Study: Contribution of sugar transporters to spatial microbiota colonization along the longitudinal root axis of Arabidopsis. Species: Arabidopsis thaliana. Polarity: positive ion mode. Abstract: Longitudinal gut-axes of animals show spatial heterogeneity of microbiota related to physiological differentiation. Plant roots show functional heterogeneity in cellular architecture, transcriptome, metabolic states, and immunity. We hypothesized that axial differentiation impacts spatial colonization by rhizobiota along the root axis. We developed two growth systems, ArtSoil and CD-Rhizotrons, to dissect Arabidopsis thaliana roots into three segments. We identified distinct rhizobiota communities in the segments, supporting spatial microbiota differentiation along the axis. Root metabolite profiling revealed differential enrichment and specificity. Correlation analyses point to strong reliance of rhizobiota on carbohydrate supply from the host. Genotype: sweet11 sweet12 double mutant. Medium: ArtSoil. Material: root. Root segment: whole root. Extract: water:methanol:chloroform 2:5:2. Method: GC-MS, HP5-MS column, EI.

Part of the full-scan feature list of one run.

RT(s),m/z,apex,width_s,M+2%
520,237.0,5.2e3,2,-
520,88.0,3.5e3,2,-
520,96.0,3.4e3,2,-
520,162.0,2.5e3,2,-
520,387.2,8.0e3,1,23
520,89.8,5.7e3,2,-
520,252.0,3.4e3,2,-
520,312.1,2.6e3,2,-
520,311.1,2.5e3,2,-
520,112.0,2.5e3,2,-
520,98.0,2.2e3,3,-
522,224.0,3.3e3,2,-
522,254.1,2.5e3,2,-
523,217.0,2.3e3,2,-
523,146.1,1.1e4,1,-
523,144.0,4.0e3,1,-
523,130.0,1.3e4,2,-
524,116.0,3.3e3,2,-
524,173.0,1.1e4,2,-
524,101.0,5.0e3,2,-
524,71.1,3.5e3,2,-
524,85.0,2.8e3,2,-
524,129.0,5.4e3,2,-
525,155.0,1.7e4,2,9
525,163.0,7.5e3,1,-
525,120.9,2.9e3,2,-
525,171.0,6.0e3,1,-
525,136.9,5.8e3,2,26
525,164.9,3.3e3,2,-
526,83.0,2.4e3,2,-
527,211.1,4.6e3,2,-
527,68.0,2.3e3,2,-
528,183.0,1.3e4,1,-
528,341.0,3.5e3,1,27
529,231.0,6.0e3,1,12
530,136.0,1.1e4,2,7
530,106.0,7.3e3,2,-
530,85.0,2.4e3,4,-
531,71.0,3.7e3,2,-
532,130.0,1.5e4,2,-
